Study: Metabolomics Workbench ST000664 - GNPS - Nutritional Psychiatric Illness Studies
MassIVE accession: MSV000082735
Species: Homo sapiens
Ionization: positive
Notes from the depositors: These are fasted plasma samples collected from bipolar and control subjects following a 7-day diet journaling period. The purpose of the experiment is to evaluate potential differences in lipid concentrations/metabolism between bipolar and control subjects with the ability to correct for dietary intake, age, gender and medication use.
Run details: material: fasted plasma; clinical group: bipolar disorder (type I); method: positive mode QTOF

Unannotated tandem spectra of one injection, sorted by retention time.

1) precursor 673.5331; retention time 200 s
very strong (>60%): 329.243, 673.533 | medium (5-25%): 367.281, 389.257, 613.410 | weak (<5%): 560.054, 615.442

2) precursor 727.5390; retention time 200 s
very strong (>60%): 667.519 | strong (25-60%): 443.271 | medium (5-25%): 309.207, 323.224, 383.250, 607.499, 668.523, 727.543 | weak (<5%): 327.219, 341.231

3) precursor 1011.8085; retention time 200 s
very strong (>60%): 667.520, 1011.807 | medium (5-25%): 727.538, 727.562, 951.812 | weak (<5%): 309.201, 441.997, 635.487, 667.442, 951.747

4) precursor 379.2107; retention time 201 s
very strong (>60%): 149.023, 217.020 | strong (25-60%): 214.953 | medium (5-25%): 195.033, 232.957, 258.965, 280.095, 338.205 | weak (<5%): 125.109, 280.079

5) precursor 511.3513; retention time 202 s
very strong (>60%): 511.356 | medium (5-25%): 59.063, 217.015, 390.970, 408.998 | weak (<5%): 177.136, 184.069, 195.036, 451.001, 493.364

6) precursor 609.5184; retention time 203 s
very strong (>60%): 415.210, 609.511 | medium (5-25%): 59.063, 195.033, 574.497, 592.502 | weak (<5%): 471.384, 489.242, 549.269, 592.351

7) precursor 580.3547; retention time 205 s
very strong (>60%): 195.036 | medium (5-25%): 116.968, 580.352 | weak (<5%): 544.482, 562.476, 562.499

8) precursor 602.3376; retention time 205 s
very strong (>60%): 217.015, 408.305, 602.341 | strong (25-60%): 221.180, 362.301 | medium (5-25%): 81.024, 222.184, 250.178, 250.188, 266.175

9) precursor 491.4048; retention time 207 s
very strong (>60%): 491.402 | strong (25-60%): 59.063 | medium (5-25%): 431.247, 433.364, 435.226 | weak (<5%): 255.238, 323.099, 409.301, 432.288, 456.376

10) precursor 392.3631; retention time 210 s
very strong (>60%): 59.062, 149.023, 150.027 | strong (25-60%): 392.364 | medium (5-25%): 163.075, 167.034, 168.037, 256.263, 271.937, 280.162

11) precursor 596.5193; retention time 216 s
very strong (>60%): 561.485 | strong (25-60%): 543.477, 579.499 | medium (5-25%): 402.197, 525.461, 596.512 | weak (<5%): 279.229, 321.275, 515.480, 578.481

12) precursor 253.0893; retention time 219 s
very strong (>60%): 116.968, 195.036 | strong (25-60%): 59.063 | medium (5-25%): 134.978, 253.091 | weak (<5%): 88.937, 114.954, 152.991

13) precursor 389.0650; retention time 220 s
very strong (>60%): 195.036 | strong (25-60%): 116.968 | medium (5-25%): 371.053, 389.065 | weak (<5%): 134.979

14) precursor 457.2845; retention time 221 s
very strong (>60%): 323.224, 457.281 | medium (5-25%): 314.980, 341.237, 396.987, 397.261 | weak (<5%): 131.003

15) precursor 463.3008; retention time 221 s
very strong (>60%): 381.295 | medium (5-25%): 104.991, 329.237, 403.278, 446.122 | weak (<5%): 403.246, 445.357

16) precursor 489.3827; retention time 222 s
very strong (>60%): 195.039, 471.365 | strong (25-60%): 59.062, 294.995, 341.305, 397.325, 454.356 | medium (5-25%): 187.101, 397.339, 471.437

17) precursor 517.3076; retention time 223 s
very strong (>60%): 323.225, 457.283 | medium (5-25%): 341.238, 397.262 | weak (<5%): 458.290, 517.304

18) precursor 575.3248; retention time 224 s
very strong (>60%): 217.017 | medium (5-25%): 381.296, 433.334, 558.461, 575.323 | weak (<5%): 279.228, 280.244, 457.282

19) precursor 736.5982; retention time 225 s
very strong (>60%): 360.319, 378.290, 557.443 | strong (25-60%): 341.305, 342.308, 359.315, 361.321, 376.342, 377.345, 378.348

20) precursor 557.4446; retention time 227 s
very strong (>60%): 378.289, 557.443 | medium (5-25%): 245.160, 323.225, 415.273 | weak (<5%): 112.029, 131.001, 223.050, 341.237, 341.308

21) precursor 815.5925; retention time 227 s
very strong (>60%): 457.284, 815.588 | strong (25-60%): 755.568 | medium (5-25%): 323.227, 341.236, 397.263, 415.272, 663.523, 681.533 | weak (<5%): 475.291

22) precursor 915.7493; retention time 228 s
very strong (>60%): 557.442 | strong (25-60%): 378.290 | medium (5-25%): 736.596 | weak (<5%): 557.945, 915.756

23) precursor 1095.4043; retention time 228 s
very strong (>60%): 557.442, 557.946 | strong (25-60%): 378.290, 737.098 | medium (5-25%): 378.790, 736.598, 916.254 | weak (<5%): 558.453, 915.735

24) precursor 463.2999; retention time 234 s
very strong (>60%): 381.297 | medium (5-25%): 104.993, 329.243, 403.277, 463.297

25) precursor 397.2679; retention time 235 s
very strong (>60%): 397.270 | strong (25-60%): 323.225 | medium (5-25%): 149.024, 150.027, 314.988, 341.238, 379.302, 380.216 | weak (<5%): 239.003, 277.024

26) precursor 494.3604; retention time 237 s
very strong (>60%): 494.360 | strong (25-60%): 322.345 | medium (5-25%): 340.357, 374.276, 434.292, 476.351 | weak (<5%): 195.037, 309.109, 323.222, 451.325

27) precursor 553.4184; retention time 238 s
very strong (>60%): 195.036, 553.421 | medium (5-25%): 59.063, 116.967, 217.020, 341.239, 359.378 | weak (<5%): 323.225, 457.285, 489.464

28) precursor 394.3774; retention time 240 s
very strong (>60%): 59.063 | strong (25-60%): 394.377 | medium (5-25%): 195.122, 377.325 | weak (<5%): 149.023, 150.026, 151.025, 232.985, 293.015

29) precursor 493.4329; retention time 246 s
very strong (>60%): 323.222, 433.241, 476.294, 493.433 | strong (25-60%): 59.063, 308.111, 364.171, 419.237, 420.252, 457.299

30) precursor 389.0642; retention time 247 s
very strong (>60%): 195.036 | strong (25-60%): 116.968 | medium (5-25%): 371.055, 389.066 | weak (<5%): 134.978, 152.987

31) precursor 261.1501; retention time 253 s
very strong (>60%): 98.976 | strong (25-60%): 158.999, 160.004, 160.036, 201.040, 220.057 | medium (5-25%): 99.979, 141.004

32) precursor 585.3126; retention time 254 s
very strong (>60%): 195.035 | strong (25-60%): 585.316 | medium (5-25%): 116.969 | weak (<5%): 134.981, 423.296, 483.380

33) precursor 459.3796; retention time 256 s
very strong (>60%): 59.063, 459.381 | strong (25-60%): 325.226 | medium (5-25%): 195.037, 398.984, 399.061 | weak (<5%): 371.185

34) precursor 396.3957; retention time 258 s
very strong (>60%): 59.062, 149.022, 396.394 | strong (25-60%): 379.214 | medium (5-25%): 71.089, 101.061, 119.069, 249.078, 261.148 | weak (<5%): 336.329

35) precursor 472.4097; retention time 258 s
very strong (>60%): 413.278, 472.405 | strong (25-60%): 59.062 | medium (5-25%): 352.270, 373.383, 409.402

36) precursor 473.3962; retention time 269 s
very strong (>60%): 59.063, 473.393 | strong (25-60%): 195.036 | medium (5-25%): 116.967, 237.084, 279.095, 390.971, 413.268 | weak (<5%): 412.961, 456.242

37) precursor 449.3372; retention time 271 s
very strong (>60%): 59.063 | medium (5-25%): 195.037, 431.392 | weak (<5%): 431.201

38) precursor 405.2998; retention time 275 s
very strong (>60%): 149.023, 370.340, 405.305 | strong (25-60%): 195.035, 326.303, 388.353 | medium (5-25%): 71.089, 312.290, 345.354, 370.306

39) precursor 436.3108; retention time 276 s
very strong (>60%): 436.308 | strong (25-60%): 376.287 | medium (5-25%): 374.275, 394.302 | weak (<5%): 98.976, 380.304, 391.289, 392.291, 418.354

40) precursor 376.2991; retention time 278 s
very strong (>60%): 341.306 | strong (25-60%): 359.309 | medium (5-25%): 95.084, 256.964, 267.269, 316.006, 341.269, 359.326, 374.264 | weak (<5%): 71.087

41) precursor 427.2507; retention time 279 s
very strong (>60%): 427.251 | medium (5-25%): 164.986, 179.001, 194.997, 247.063 | weak (<5%): 180.979, 261.080, 263.064, 265.074, 329.139

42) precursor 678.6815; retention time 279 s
very strong (>60%): 339.347, 340.350, 678.683 | strong (25-60%): 338.344, 341.097, 341.350 | medium (5-25%): 321.319, 322.322, 323.322 | weak (<5%): 303.311

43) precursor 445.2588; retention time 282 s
very strong (>60%): 427.251 | medium (5-25%): 164.987, 179.002, 247.063, 445.256 | weak (<5%): 59.062, 180.980, 194.997, 341.018, 428.381

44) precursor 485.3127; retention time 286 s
very strong (>60%): 351.256 | strong (25-60%): 485.318 | medium (5-25%): 369.268, 425.293, 425.320 | weak (<5%): 407.282, 425.047

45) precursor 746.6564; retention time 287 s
very strong (>60%): 409.328 | strong (25-60%): 360.325, 453.126, 509.187, 621.310 | medium (5-25%): 125.108, 279.114, 565.250, 711.486, 746.657

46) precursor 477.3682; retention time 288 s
very strong (>60%): 59.063, 477.366 | medium (5-25%): 195.033, 436.304 | weak (<5%): 199.170

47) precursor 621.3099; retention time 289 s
very strong (>60%): 509.184, 621.307 | strong (25-60%): 565.246 | medium (5-25%): 223.052, 271.206, 279.115, 335.177, 397.060, 433.154, 453.122

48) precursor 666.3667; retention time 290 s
very strong (>60%): 621.310, 666.367 | medium (5-25%): 509.185, 565.246 | weak (<5%): 335.177, 433.154, 453.120

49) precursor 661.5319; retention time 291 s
very strong (>60%): 661.524 | strong (25-60%): 184.073 | weak (<5%): 601.446, 643.515

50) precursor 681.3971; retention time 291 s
very strong (>60%): 621.307 | medium (5-25%): 59.063, 453.120, 509.184, 565.245, 622.315 | weak (<5%): 223.053, 271.203, 279.113, 335.176

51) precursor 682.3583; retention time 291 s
very strong (>60%): 622.308, 682.367 | medium (5-25%): 454.122, 509.180, 510.186, 565.245, 566.249, 621.306 | weak (<5%): 59.062, 453.126

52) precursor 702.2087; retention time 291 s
very strong (>60%): 355.069, 371.100, 643.293, 644.290 | strong (25-60%): 341.019, 429.086, 445.120, 667.176 | medium (5-25%): 223.059, 281.050

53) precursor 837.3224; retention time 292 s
very strong (>60%): 643.288, 837.315 | medium (5-25%): 217.019 | weak (<5%): 217.102, 719.284

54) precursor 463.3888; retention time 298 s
very strong (>60%): 428.360, 446.123 | strong (25-60%): 381.298, 403.358, 430.100, 445.362 | medium (5-25%): 125.060, 165.090, 427.364, 445.390

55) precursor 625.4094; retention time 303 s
very strong (>60%): 625.410 | medium (5-25%): 105.070 | weak (<5%): 195.036, 237.085, 385.297, 431.110, 505.364, 519.331, 567.453, 607.393

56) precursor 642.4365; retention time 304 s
very strong (>60%): 625.407 | strong (25-60%): 642.434 | medium (5-25%): 105.071, 385.296, 505.347 | weak (<5%): 129.056, 519.323

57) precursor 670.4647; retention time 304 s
very strong (>60%): 670.465 | medium (5-25%): 625.396, 625.422 | weak (<5%): 105.069, 195.037, 505.355, 519.326, 519.345, 635.446

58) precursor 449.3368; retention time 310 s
very strong (>60%): 59.063, 449.331 | medium (5-25%): 195.038, 387.106, 391.222, 430.903, 432.342 | weak (<5%): 221.152, 283.151, 300.914

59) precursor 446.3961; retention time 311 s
very strong (>60%): 428.390 | medium (5-25%): 139.079, 165.090, 308.299, 429.373 | weak (<5%): 140.078, 164.112, 202.125, 400.351, 418.366

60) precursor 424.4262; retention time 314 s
very strong (>60%): 59.062, 424.421 | medium (5-25%): 153.002, 239.151, 407.336 | weak (<5%): 58.070, 149.029, 366.381

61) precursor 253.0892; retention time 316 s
very strong (>60%): 195.036 | strong (25-60%): 59.063, 116.968 | medium (5-25%): 134.979, 253.090 | weak (<5%): 88.937, 114.954, 152.988

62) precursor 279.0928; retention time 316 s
very strong (>60%): 279.091 | strong (25-60%): 98.976, 149.023, 201.047 | medium (5-25%): 158.996, 159.031, 219.054 | weak (<5%): 173.051, 177.009, 219.020

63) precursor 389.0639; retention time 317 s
very strong (>60%): 195.036 | medium (5-25%): 116.967, 371.055, 389.067 | weak (<5%): 134.980, 152.989

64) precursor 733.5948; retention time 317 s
very strong (>60%): 675.541 | strong (25-60%): 184.072 | weak (<5%): 675.500, 715.571

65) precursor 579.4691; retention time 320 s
very strong (>60%): 579.471 | strong (25-60%): 445.365 | medium (5-25%): 59.063, 429.369, 503.394, 503.423, 521.439, 526.477, 544.476, 562.501

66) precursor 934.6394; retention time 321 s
very strong (>60%): 934.640 | strong (25-60%): 749.426 | medium (5-25%): 471.238, 527.300, 581.238, 637.301, 675.354, 693.364, 731.414, 805.488

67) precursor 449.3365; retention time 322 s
very strong (>60%): 59.063, 449.336 | strong (25-60%): 419.252 | medium (5-25%): 116.969, 195.032, 255.005, 255.092, 346.928, 391.248 | weak (<5%): 301.139

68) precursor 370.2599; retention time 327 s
very strong (>60%): 370.257 | strong (25-60%): 162.945, 262.252 | medium (5-25%): 180.957, 222.019, 240.032, 361.253 | weak (<5%): 118.917, 136.930, 353.330

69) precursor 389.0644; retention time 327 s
very strong (>60%): 195.035 | strong (25-60%): 116.968 | medium (5-25%): 371.054, 389.066 | weak (<5%): 134.978

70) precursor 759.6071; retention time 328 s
very strong (>60%): 701.555 | strong (25-60%): 184.073

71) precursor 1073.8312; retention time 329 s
very strong (>60%): 723.541 | strong (25-60%): 1073.823 | medium (5-25%): 664.445, 664.479, 724.550, 725.538

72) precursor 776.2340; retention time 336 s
very strong (>60%): 776.233 | strong (25-60%): 355.070, 371.100 | medium (5-25%): 184.073, 281.051, 341.019, 429.088, 445.121, 503.106, 741.194

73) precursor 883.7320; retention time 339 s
very strong (>60%): 689.560 | strong (25-60%): 184.073, 469.330, 469.362 | medium (5-25%): 437.359, 883.739 | weak (<5%): 649.535, 823.504

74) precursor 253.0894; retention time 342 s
very strong (>60%): 116.968, 195.037 | strong (25-60%): 59.063 | medium (5-25%): 134.978, 253.091 | weak (<5%): 88.938, 114.952, 152.991

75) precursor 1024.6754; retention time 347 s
very strong (>60%): 1006.661, 1024.666 | strong (25-60%): 520.508 | medium (5-25%): 264.269, 523.392, 538.519, 752.520, 844.596, 862.634, 1006.702

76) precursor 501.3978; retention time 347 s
very strong (>60%): 483.383 | strong (25-60%): 117.037, 341.308 | medium (5-25%): 199.110, 285.269, 409.355, 427.370 | weak (<5%): 107.018, 135.049, 143.086

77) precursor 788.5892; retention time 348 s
very strong (>60%): 730.536 | strong (25-60%): 788.597 | medium (5-25%): 184.074 | weak (<5%): 594.480

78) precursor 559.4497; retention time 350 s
very strong (>60%): 59.062, 559.455

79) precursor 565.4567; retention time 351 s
very strong (>60%): 371.054 | medium (5-25%): 195.036, 310.994, 329.009, 489.396, 565.452 | weak (<5%): 59.063, 116.967, 268.949, 353.049

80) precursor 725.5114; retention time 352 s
very strong (>60%): 666.478, 725.517 | strong (25-60%): 542.490 | weak (<5%): 59.064, 195.036, 502.491, 520.509

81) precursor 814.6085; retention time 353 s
very strong (>60%): 756.552 | medium (5-25%): 184.074, 814.606

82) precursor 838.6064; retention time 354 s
very strong (>60%): 780.552 | medium (5-25%): 184.073, 838.602

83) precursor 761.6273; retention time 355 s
very strong (>60%): 703.575 | strong (25-60%): 184.074 | medium (5-25%): 761.625

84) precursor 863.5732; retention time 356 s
very strong (>60%): 521.512, 845.618 | strong (25-60%): 520.506, 805.553 | medium (5-25%): 264.268, 265.272, 503.504, 539.522, 603.534 | weak (<5%): 683.563

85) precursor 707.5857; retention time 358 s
very strong (>60%): 707.587 | medium (5-25%): 184.074, 185.076, 186.078 | weak (<5%): 187.081, 630.510, 689.591, 705.306

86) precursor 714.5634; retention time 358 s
very strong (>60%): 703.573 | strong (25-60%): 184.073, 666.485 | medium (5-25%): 542.485, 573.494, 714.559

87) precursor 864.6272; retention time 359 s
very strong (>60%): 806.570 | medium (5-25%): 184.074, 864.625

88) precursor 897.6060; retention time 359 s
very strong (>60%): 703.575 | medium (5-25%): 184.073, 897.599

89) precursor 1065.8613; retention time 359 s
very strong (>60%): 703.575, 725.559 | strong (25-60%): 1065.847 | medium (5-25%): 184.075, 542.486, 666.481, 685.550 | weak (<5%): 701.329

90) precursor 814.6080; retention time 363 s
very strong (>60%): 756.553 | medium (5-25%): 184.073, 814.601 | weak (<5%): 629.542

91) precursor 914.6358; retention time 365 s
very strong (>60%): 856.583 | medium (5-25%): 184.074, 637.567, 854.500 | weak (<5%): 637.546, 829.546

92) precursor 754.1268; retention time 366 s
very strong (>60%): 184.073, 703.578, 725.562 | strong (25-60%): 666.484 | medium (5-25%): 542.484, 570.512, 621.486, 694.512, 704.576, 726.556

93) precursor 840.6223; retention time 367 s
very strong (>60%): 782.568 | medium (5-25%): 184.073, 840.619

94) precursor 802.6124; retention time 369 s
very strong (>60%): 744.554 | strong (25-60%): 619.470, 743.462 | medium (5-25%): 184.073 | weak (<5%): 146.982, 597.482

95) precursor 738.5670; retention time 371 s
very strong (>60%): 597.487, 725.554 | medium (5-25%): 184.073, 542.484, 555.466, 568.504, 666.475, 666.499, 679.475, 692.510

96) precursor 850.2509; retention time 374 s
very strong (>60%): 850.252 | strong (25-60%): 355.071, 371.100 | medium (5-25%): 281.050, 341.018, 429.090, 445.120, 815.211 | weak (<5%): 297.081, 577.131

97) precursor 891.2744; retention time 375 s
very strong (>60%): 891.273 | strong (25-60%): 832.589, 833.585 | medium (5-25%): 59.063, 184.074 | weak (<5%): 613.534, 828.534, 829.907, 831.524, 874.581

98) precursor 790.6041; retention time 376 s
very strong (>60%): 732.554 | medium (5-25%): 184.074 | weak (<5%): 369.353, 649.523, 756.554

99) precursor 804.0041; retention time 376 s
very strong (>60%): 184.074, 782.568, 783.571 | strong (25-60%): 784.576 | medium (5-25%): 185.077, 745.554 | weak (<5%): 621.469, 745.528

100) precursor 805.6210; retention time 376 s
very strong (>60%): 805.618 | strong (25-60%): 184.074 | weak (<5%): 621.493, 622.493, 645.485, 745.474, 746.482, 769.488, 782.565, 787.609

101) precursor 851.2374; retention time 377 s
very strong (>60%): 355.071, 356.072 | strong (25-60%): 184.078, 281.050, 371.102, 372.103, 446.123, 816.193 | medium (5-25%): 341.020, 429.084

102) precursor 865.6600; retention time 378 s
very strong (>60%): 807.572 | medium (5-25%): 184.074, 806.568

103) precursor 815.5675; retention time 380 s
very strong (>60%): 806.575, 807.570, 815.563 | strong (25-60%): 184.074, 630.553 | medium (5-25%): 629.564, 757.549, 782.568, 808.579 | weak (<5%): 674.530

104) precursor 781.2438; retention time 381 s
very strong (>60%): 184.074, 758.570, 759.572, 760.573 | strong (25-60%): 598.489, 722.480, 761.576 | medium (5-25%): 597.485, 721.480, 762.579

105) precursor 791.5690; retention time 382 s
very strong (>60%): 782.569, 783.572 | strong (25-60%): 184.074, 791.566 | medium (5-25%): 606.554, 758.568, 759.567 | weak (<5%): 185.076, 784.570

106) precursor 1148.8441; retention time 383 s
very strong (>60%): 758.568, 780.549 | strong (25-60%): 781.551, 782.567, 1148.843 | medium (5-25%): 184.073, 721.476, 759.572 | weak (<5%): 722.477

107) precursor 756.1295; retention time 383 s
very strong (>60%): 184.074 | medium (5-25%): 732.553 | weak (<5%): 86.094, 124.997

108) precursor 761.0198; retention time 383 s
very strong (>60%): 184.074 | strong (25-60%): 185.077 | medium (5-25%): 125.000, 186.078 | weak (<5%): 86.098, 758.131, 758.566

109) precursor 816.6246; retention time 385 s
very strong (>60%): 758.569 | medium (5-25%): 184.074, 816.622

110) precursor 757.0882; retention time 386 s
very strong (>60%): 184.075 | medium (5-25%): 124.999, 185.077, 502.332, 754.148 | weak (<5%): 599.524, 755.505

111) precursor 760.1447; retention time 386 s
very strong (>60%): 184.074 | strong (25-60%): 185.077 | medium (5-25%): 125.000 | weak (<5%): 86.098, 186.078, 757.132

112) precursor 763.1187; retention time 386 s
very strong (>60%): 184.073 | strong (25-60%): 185.077, 186.078 | medium (5-25%): 125.003, 187.080 | weak (<5%): 188.082, 760.133

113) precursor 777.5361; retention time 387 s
very strong (>60%): 777.543 | medium (5-25%): 478.327, 502.330, 575.503, 649.426, 758.567 | weak (<5%): 184.072, 737.443, 759.568, 775.067

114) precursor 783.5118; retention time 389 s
very strong (>60%): 184.074 | strong (25-60%): 185.077 | medium (5-25%): 125.001, 781.057 | weak (<5%): 86.098

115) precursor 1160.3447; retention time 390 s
very strong (>60%): 758.569, 780.552 | strong (25-60%): 781.554, 782.567, 804.551, 1160.335 | medium (5-25%): 184.074, 597.483, 759.571, 783.579

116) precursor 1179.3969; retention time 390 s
very strong (>60%): 758.569 | strong (25-60%): 782.569, 784.584, 808.583 | medium (5-25%): 184.074, 759.574, 783.573 | weak (<5%): 809.590

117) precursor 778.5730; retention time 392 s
very strong (>60%): 758.564, 778.565 | strong (25-60%): 184.073 | medium (5-25%): 637.517 | weak (<5%): 478.327, 479.328, 502.331, 503.332, 579.530, 720.551

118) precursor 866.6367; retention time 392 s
very strong (>60%): 808.585 | medium (5-25%): 184.074, 866.635
